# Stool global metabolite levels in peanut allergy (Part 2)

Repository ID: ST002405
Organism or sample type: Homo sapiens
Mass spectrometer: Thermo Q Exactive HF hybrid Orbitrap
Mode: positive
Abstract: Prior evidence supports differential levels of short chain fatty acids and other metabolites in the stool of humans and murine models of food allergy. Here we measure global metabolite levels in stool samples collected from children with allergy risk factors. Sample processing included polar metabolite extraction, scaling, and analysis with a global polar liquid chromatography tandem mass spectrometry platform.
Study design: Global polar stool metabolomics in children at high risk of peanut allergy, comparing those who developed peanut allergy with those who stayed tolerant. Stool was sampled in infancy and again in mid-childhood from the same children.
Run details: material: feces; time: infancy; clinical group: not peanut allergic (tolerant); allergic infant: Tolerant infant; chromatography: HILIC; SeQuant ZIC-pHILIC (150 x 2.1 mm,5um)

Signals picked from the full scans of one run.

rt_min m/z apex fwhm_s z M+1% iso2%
15.88 104.0713 2.6e5 10 - - -
15.88 114.0697 2.1e5 12 - - -
15.88 150.1127 1.5e5 10 - - -
15.88 171.1497 1.5e5 47 - - -
15.88 104.1272 1.3e5 14 - - -
15.88 171.1133 1.3e5 18 - - -
15.92 114.1137 1.8e5 6 - - -
15.92 186.9447 1.3e5 41 - - -
15.92 103.1236 1.1e5 16 - - -
15.96 228.1355 1.6e5 30 1 8 -
15.96 117.0916 1.5e5 14 - - -
15.96 137.6102 1.4e5 18 - - -
15.96 80.0372 1.4e5 11 - - -
15.98 120.9725 1.6e5 18 - - -
15.98 150.1130 1.5e5 15 - - -
16.02 131.1460 6.7e5 5 - - -
16.02 131.0920 5.0e5 6 - - -
16.02 238.1562 1.7e5 27 1 18 -
16.09 238.1539 1.5e5 50 1 14 -
16.13 97.9920 3.0e5 44 - - -
16.15 171.1496 1.2e5 26 - - -
16.17 163.1335 1.4e5 13 - - -
16.17 171.1134 1.3e5 28 - - -
16.22 116.0712 1.3e5 34 - - -
16.24 131.0917 1.5e5 5 - - -
16.24 176.1479 1.5e5 19 - - -
16.32 186.9448 1.2e5 27 - - -
16.35 166.1080 3.1e5 27 1 6 -
16.35 171.1133 1.4e5 9 - - -
16.37 120.9729 2.4e5 58 - - -
16.37 163.1334 1.4e5 16 - - -
16.39 137.9844 1.7e5 64 - - -
16.43 171.1132 1.4e5 29 - - -
16.43 171.1497 1.2e5 26 - - -
16.45 146.0817 1.6e5 84 - - -
16.45 183.1135 1.2e5 27 1 10 -
16.52 186.9446 1.6e5 21 - - -
16.61 104.0712 5.8e5 196 - - -
16.61 97.9920 4.0e5 64 - - -
16.61 135.0923 2.6e5 29 - - -
16.61 146.9809 2.2e5 64 - - -
16.61 163.1334 1.8e5 13 - - -
16.61 117.0916 1.7e5 120 - - -
16.61 180.0872 1.6e5 25 - - -
16.67 163.1334 1.6e5 10 - - -
16.78 136.0975 1.2e5 11 - - -
16.87 117.1028 7.4e5 24 1 2 -
16.87 132.1024 3.0e5 59 - - -
16.87 130.0869 1.2e5 26 - - -
16.94 88.0764 6.1e5 41 - - -
16.94 122.0069 2.5e5 86 1 9 8
16.94 226.1549 2.2e5 24 - - -
17.00 152.0922 3.9e5 33 - - -
17.00 125.0385 1.2e5 35 - - -
17.02 151.6260 2.1e5 7 - - -
17.02 213.1235 1.5e5 28 1 10 -
17.02 182.1030 1.3e5 25 - - -
17.07 203.1510 2.3e5 5 - - -
17.09 120.9729 2.1e5 13 - - -
17.09 151.6261 1.8e5 5 - - -
17.09 186.9447 1.5e5 55 - - -
17.11 122.0687 4.9e5 28 - - -
17.11 171.1133 1.8e5 65 1 8 -
17.11 137.9845 1.6e5 12 - - -
17.11 213.1242 1.6e5 16 1 11 -
17.11 171.1497 1.2e5 25 1 11 -
17.13 146.9808 2.0e5 82 - - -
17.15 102.0920 6.1e5 28 - - -
17.18 151.6262 1.2e5 12 - - -
17.24 122.0692 2.3e5 6 - - -
17.28 145.1340 3.8e5 6 - - -
17.28 239.1381 2.0e5 19 1 13 -
17.31 239.1400 2.0e5 20 1 13 -
17.33 256.1756 1.8e5 38 1 17 -
17.33 266.1598 1.1e5 29 1 14 -
17.35 171.1496 1.5e5 15 - - -
17.37 115.0871 2.3e5 5 - - -
17.37 289.1495 2.3e5 40 1 12 -
17.37 289.1517 2.2e5 42 1 13 -
17.37 204.1348 1.3e5 20 - - -
17.37 266.1624 1.2e5 28 1 19 -
17.39 177.1239 4.2e5 15 - - -
17.41 180.1023 3.9e5 63 1 6 -
17.41 169.0976 2.4e5 23 1 8 -
17.41 163.1082 2.2e5 9 - - -
17.41 256.1778 1.8e5 44 - - -
17.47 163.1084 1.3e5 13 - - -
17.52 70.0660 1.6e5 9 - - -
17.58 155.0795 3.9e5 15 - - -
17.58 177.0876 1.7e5 13 - - -
17.58 204.1351 1.2e5 23 - - -
17.62 191.1393 2.3e5 19 - - -
17.62 70.0660 1.5e5 6 - - -
17.66 145.1340 4.2e5 60 1 3 -
17.66 212.1397 3.2e5 18 - - -
17.73 86.0608 5.3e5 27 - - -
17.77 103.0872 5.5e5 22 - - -
17.80 137.9844 1.5e5 38 - - -
17.80 171.1497 1.5e5 24 - - -
17.82 186.9445 1.3e5 14 1 14 -
17.84 97.9920 3.5e5 48 - - -
17.84 212.1396 2.6e5 44 - - -
17.97 137.9843 1.5e5 7 - - -
17.97 186.9446 1.4e5 16 - - -
17.99 80.0374 1.2e5 31 - - -
18.01 163.1334 2.3e5 21 - - -
18.01 213.0989 2.0e5 33 - - -
18.04 171.1132 2.0e5 108 - - -
18.04 273.1433 1.7e5 21 1 15 -
18.04 80.0630 1.3e5 7 - - -
18.06 131.1183 3.7e5 43 - - -
18.06 265.1260 1.2e5 22 1 18 -
18.08 242.1617 1.8e5 34 - - -
18.08 234.0780 1.7e5 49 1 9 -
18.08 273.1455 1.7e5 21 1 15 -
18.12 265.1282 1.5e5 25 - - -
18.12 137.9842 1.2e5 13 - - -
18.19 242.1619 1.6e5 13 - - -
18.23 97.9920 3.7e5 9 - - -
18.23 189.1351 2.6e5 25 - - -
18.30 234.0762 1.3e5 70 - - -
18.36 247.1854 2.2e5 8 - - -
18.43 252.1346 4.3e5 15 1 9 -
18.43 270.1554 2.5e5 34 1 11 -
18.43 213.0990 1.6e5 11 1 9 -
18.45 320.1631 2.0e5 31 - - -
18.47 175.1445 4.1e5 18 1 5 -
18.47 212.1394 1.5e5 33 1 15 -
18.49 146.1181 1.5e5 34 - - -
18.51 134.0861 7.3e5 22 - - -
18.51 288.1420 2.8e5 22 1 16 -
18.51 125.0713 1.3e5 22 - - -
18.53 146.9808 2.2e5 43 - - -
18.53 137.9843 1.8e5 45 1 6 -
18.55 288.1436 2.6e5 33 - - -
18.55 186.9446 1.9e5 53 1 10 -
18.55 180.0449 1.3e5 63 - - -
18.57 171.1496 1.7e5 63 - - -
18.57 179.1112 1.6e5 24 1 13 -
18.61 144.1024 3.7e5 11 1 6 -
18.64 200.0898 1.6e5 9 1 11 -
18.72 97.9920 4.0e5 63 - - -
18.72 76.0765 1.6e5 37 - - -
18.74 120.9728 2.1e5 54 - - -
18.74 151.5807 2.0e5 19 - - -
18.74 200.0899 1.7e5 15 - - -
18.85 267.1653 2.6e5 11 - - -
18.87 95.0610 3.7e5 31 - - -
18.89 168.9465 2.6e5 94 - - -
18.89 163.1333 2.4e5 63 - - -
18.96 137.9843 1.7e5 13 1 6 -
19.06 133.0976 2.6e5 33 - - -
19.08 123.0557 7.0e5 27 - - -
19.15 132.0853 1.4e5 12 - - -
19.17 234.0761 1.6e5 39 - - -
19.17 132.1402 1.4e5 12 - - -
19.20 116.0711 1.7e5 45 - - -
19.22 163.1333 2.2e5 36 - - -
19.24 151.5807 3.0e5 153 - - -
19.24 147.0804 2.3e5 8 - - -
19.24 149.1173 1.4e5 19 - - -
19.26 191.1030 6.9e5 18 - - -
19.26 132.1409 2.2e5 9 3 16 -
19.26 147.1447 2.1e5 6 - - -
19.26 358.1988 2.0e5 19 1 18 -
19.26 213.0991 1.8e5 43 - - -
19.26 148.1104 1.6e5 19 - - -
19.28 95.0610 1.4e5 18 - - -
19.30 234.0780 2.1e5 25 - - -
19.32 213.0977 1.8e5 23 - - -
19.32 137.1038 1.5e5 19 - - -
19.34 191.0770 6.5e5 23 - - -
19.34 358.2022 1.7e5 22 - - -
19.34 320.1628 1.3e5 23 1 20 -
19.36 147.1457 2.2e5 10 1 4 -
19.39 129.1028 1.2e5 19 - - -
19.41 133.1106 3.2e5 23 - - -
19.41 132.0857 2.5e5 9 - - -
19.41 285.1656 2.4e5 27 1 11 -
19.41 132.1402 1.9e5 8 - - -
19.41 171.1132 1.4e5 24 - - -
19.41 147.1445 1.4e5 10 - - -
19.43 116.0905 2.4e5 19 - - -
19.43 231.0681 1.2e5 25 - - -
19.47 132.1410 2.4e5 8 - - -
19.49 285.1680 2.1e5 33 1 12 -
19.49 128.0711 1.9e5 36 - - -
19.51 145.1340 1.5e5 18 - - -
19.56 146.1180 1.3e5 12 - - -
19.58 266.1620 2.9e5 17 - - -
19.58 133.0976 1.6e5 22 - - -
19.60 102.0920 2.2e5 38 - - -
19.60 99.0924 1.2e5 22 - - -
19.65 137.9843 1.7e5 40 - - -
19.67 146.9809 2.4e5 48 - - -
19.84 80.0373 1.2e5 25 1 8 -
19.88 162.1129 4.1e5 22 - - -
19.88 146.9808 1.9e5 8 - - -
19.94 122.0068 2.7e5 34 - - -
19.94 137.9842 2.4e5 55 - - -
19.96 103.1236 6.3e5 39 - - -
19.96 120.9727 2.5e5 30 - - -
20.03 171.1496 1.7e5 59 - - -
20.06 146.9808 2.4e5 11 - - -
20.08 213.0991 1.2e5 35 - - -
20.08 202.9218 1.2e5 54 - - -
20.16 80.0633 1.4e5 19 - - -
20.22 122.0068 2.3e5 18 - - -
20.25 125.0385 1.1e5 18 - - -
20.27 213.0989 1.3e5 14 1 11 -
20.33 146.9807 2.2e5 23 - - -
20.33 116.0711 1.7e5 72 - - -
20.35 186.9445 2.7e5 193 - - -
20.37 171.1133 2.2e5 78 - - -
20.37 176.1165 1.7e5 23 - - -
20.37 145.1340 1.2e5 6 - - -
20.42 184.1245 4.2e5 24 - - -
20.44 213.0990 1.4e5 14 - - -
20.54 171.1496 2.5e5 114 - - -
20.54 131.1184 1.3e5 13 - - -
20.56 180.0448 1.9e5 44 1 7 -
20.56 189.1793 1.4e5 29 - - -
20.56 213.0990 1.3e5 17 - - -
20.59 132.1024 1.9e5 26 - - -
20.67 202.9221 1.5e5 51 - - -
20.67 213.0991 1.2e5 17 - - -
20.76 137.9843 2.4e5 22 - - -
20.76 117.0915 1.4e5 23 - - -
20.78 116.0712 1.4e5 33 - - -
20.78 189.1794 1.1e5 20 - - -
20.84 245.1447 2.1e5 23 1 10 -
20.84 147.1133 1.3e5 13 - - -
20.89 74.0608 1.7e5 339 - - -
20.95 146.9808 2.5e5 40 - - -
21.14 144.0813 1.3e5 22 - - -
21.27 202.9221 1.4e5 23 - - -
21.34 116.0712 1.1e5 38 - - -
21.36 132.1030 2.3e5 129 - - -
21.36 117.0916 1.5e5 43 - - -
21.42 122.0068 3.5e5 260 - - -
21.42 271.1521 1.8e5 10 - - -
21.42 202.9219 1.5e5 12 - - -
21.55 120.9728 3.5e5 274 - - -
21.55 146.9808 2.4e5 182 - - -
21.55 202.9218 1.1e5 19 - - -
21.72 202.9221 1.4e5 23 - - -
21.75 189.1795 1.4e5 23 - - -
21.75 132.1409 1.4e5 10 - - -
21.75 141.0514 1.2e5 61 - - -
21.77 151.5807 1.8e5 45 - - -
21.83 133.1107 1.8e5 20 - - -
21.89 137.9843 2.9e5 73 - - -
21.89 132.0854 1.3e5 17 - - -
21.89 125.0384 1.2e5 58 - - -
21.96 147.5875 6.7e5 39 - - -
21.98 132.1410 1.2e5 16 - - -
22.05 189.1795 1.5e5 18 - - -
22.22 116.0712 1.3e5 71 - - -
22.26 137.9843 2.7e5 66 - - -
22.39 117.0916 1.8e5 40 - - -
22.41 151.5807 1.5e5 15 2 11 -
22.43 161.1077 6.7e5 100 - - -
22.43 202.9221 1.5e5 32 - - -
22.52 85.0767 1.2e5 29 - - -
22.54 180.0449 1.1e5 32 - - -
22.62 202.9221 1.5e5 15 - - -
22.62 99.0924 1.3e5 40 - - -
22.62 157.1703 1.2e5 6 1 7 -
22.62 213.0991 1.2e5 118 - - -
22.65 189.1795 2.0e5 41 - - -
22.78 145.1089 1.6e5 26 - - -
22.78 213.0988 1.2e5 33 - - -
22.90 202.9220 1.3e5 22 - - -
22.93 132.1024 1.9e5 8 - - -
23.10 132.1024 1.9e5 10 - - -
23.12 171.1496 2.8e5 237 - - -
23.12 118.0979 1.8e5 6 - - -
23.16 125.0384 1.2e5 25 - - -
23.21 202.9220 1.4e5 21 - - -
23.25 189.1795 2.2e5 56 - - -
23.25 213.0987 1.2e5 30 - - -
23.27 118.0980 1.9e5 13 - - -
23.27 202.1918 1.3e5 30 - - -
23.30 186.9445 2.2e5 48 - - -
23.32 202.9221 1.3e5 18 - - -
23.32 162.9295 1.2e5 25 - - -
23.38 180.0449 1.2e5 62 - - -
23.41 137.9842 2.5e5 22 - - -
23.41 118.0980 1.4e5 8 - - -
23.41 80.0632 1.2e5 17 - - -
23.51 125.0384 1.3e5 8 - - -
23.54 202.1918 1.2e5 10 - - -
23.62 213.0989 1.4e5 21 1 10 -
23.71 74.0608 1.3e5 24 - - -
23.81 132.1024 2.3e5 44 - - -
23.83 213.0988 1.2e5 19 1 13 -
23.83 202.9220 1.2e5 30 - - -
23.90 202.9220 1.4e5 33 - - -
23.94 202.1919 1.6e5 31 1 8 -
23.96 97.9920 5.7e5 406 - - -
23.96 157.1704 3.9e5 97 - - -
23.96 137.9843 2.4e5 34 - - -
23.96 186.9445 2.2e5 66 - - -
23.96 125.0384 1.2e5 33 - - -
24.00 171.1132 1.9e5 385 - - -
24.07 132.1024 2.1e5 26 1 5 -
24.07 213.0989 1.3e5 21 - - -
24.13 144.0812 2.1e5 16 - - -
24.20 202.1917 1.4e5 18 - - -
24.22 236.1834 1.4e5 65 - - -
24.33 137.9842 2.4e5 10 - - -
24.35 132.1024 2.0e5 54 - - -
24.35 180.0449 1.3e5 60 - - -
24.37 213.0989 1.3e5 29 - - -
24.41 202.9220 1.4e5 28 - - -
24.46 202.1917 1.4e5 21 - - -
24.53 137.9843 2.7e5 13 - - -
24.55 143.0401 1.3e5 83 - - -
24.64 74.0608 1.5e5 111 - - -
24.66 202.9219 1.7e5 20 - - -
24.73 137.9843 2.0e5 13 - - -
24.81 202.1917 1.2e5 8 - - -
24.89 146.9808 1.8e5 15 - - -
24.89 213.0987 1.2e5 23 - - -
24.89 202.1917 1.2e5 13 - - -
24.94 137.9843 1.8e5 8 - - -
24.94 80.0631 1.2e5 11 - - -
25.00 213.0982 1.3e5 72 - - -
25.00 80.0371 1.2e5 10 - - -
25.02 186.9445 2.0e5 39 - - -
25.04 137.9842 1.7e5 12 - - -
25.15 120.9728 2.0e5 51 - - -
25.17 146.9807 2.0e5 92 - - -
25.19 116.0711 1.5e5 41 - - -
25.21 137.9843 1.8e5 22 - - -
25.21 202.1918 1.3e5 18 - - -
25.47 236.1845 1.5e5 53 - - -
25.57 137.9842 1.8e5 19 - - -
25.70 143.0399 1.2e5 17 - - -
25.70 180.0449 1.2e5 35 - - -
25.72 132.1023 1.7e5 33 - - -
25.74 106.9721 1.2e5 38 - - -
25.87 186.9445 1.2e5 18 - - -
26.05 186.9446 1.1e5 20 - - -
26.09 234.9176 1.7e5 65 - - -
26.11 132.1024 1.6e5 26 - - -
26.13 180.0882 1.2e5 14 - - -
26.22 122.0068 1.9e5 44 - - -
26.26 163.1333 2.8e5 258 1 6 -
26.26 234.9180 2.3e5 29 - - -
26.26 234.0779 1.4e5 53 1 6 -
26.28 106.9721 3.2e5 32 - - -
26.30 105.0429 1.5e5 19 - - -
26.35 180.0883 1.4e5 27 - - -
26.43 137.9843 2.0e5 37 - - -
26.43 122.0068 2.0e5 34 1 9 10
26.43 105.0429 1.4e5 11 - - -
26.45 132.1024 1.8e5 23 - - -
26.47 213.0989 1.3e5 97 - - -
26.53 234.9180 2.0e5 24 - - -
26.60 234.9186 1.4e5 28 - - -
26.96 119.0401 1.4e5 28 - - -
27.01 137.9843 1.9e5 27 - - -
27.01 146.9808 1.6e5 50 - - -
27.01 186.9445 1.4e5 26 1 10 12
27.03 122.0068 2.0e5 22 - - -
27.05 118.0868 2.4e5 117 - - -
27.09 120.9728 1.6e5 63 - - -
27.09 202.9222 1.3e5 21 - - -
27.16 119.0401 1.3e5 28 - - -
27.18 213.0989 1.2e5 21 - - -
27.27 143.0400 1.8e5 25 - - -
27.33 184.9204 1.5e5 13 - - -
27.33 213.0987 1.2e5 13 - - -
27.35 84.9119 3.3e5 22 - - -
27.55 122.9459 1.3e5 15 - - -
27.55 137.9807 1.2e5 13 1 15 -
27.55 80.0372 1.1e5 8 - - -
27.67 80.0631 1.3e5 12 - - -
27.71 338.8306 2.6e5 20 1 6 27
27.71 232.8409 1.7e5 19 - - -
27.71 137.9806 1.2e5 8 - - -
27.73 132.1025 1.4e5 15 - - -
27.73 152.9206 1.2e5 27 1 13 23
27.75 162.8998 3.8e5 27 - - -
27.75 276.8305 2.6e5 15 - - -
27.75 276.8325 2.5e5 18 - - -
27.75 232.8425 2.1e5 20 - - -
27.75 80.0373 1.2e5 10 - - -
27.80 216.8682 2.6e5 23 - - -
27.80 153.9582 1.2e5 19 - - -
27.82 338.8331 2.3e5 18 - - -
27.82 80.0632 1.1e5 7 - - -
27.82 94.9469 1.1e5 19 - - -
27.90 236.1834 1.5e5 311 - - -
27.90 122.9461 1.3e5 28 - - -
27.92 132.1024 1.6e5 11 - - -
27.92 137.9807 1.4e5 20 - - -
28.00 216.8686 1.4e5 8 - - -
28.00 132.1024 1.3e5 16 - - -
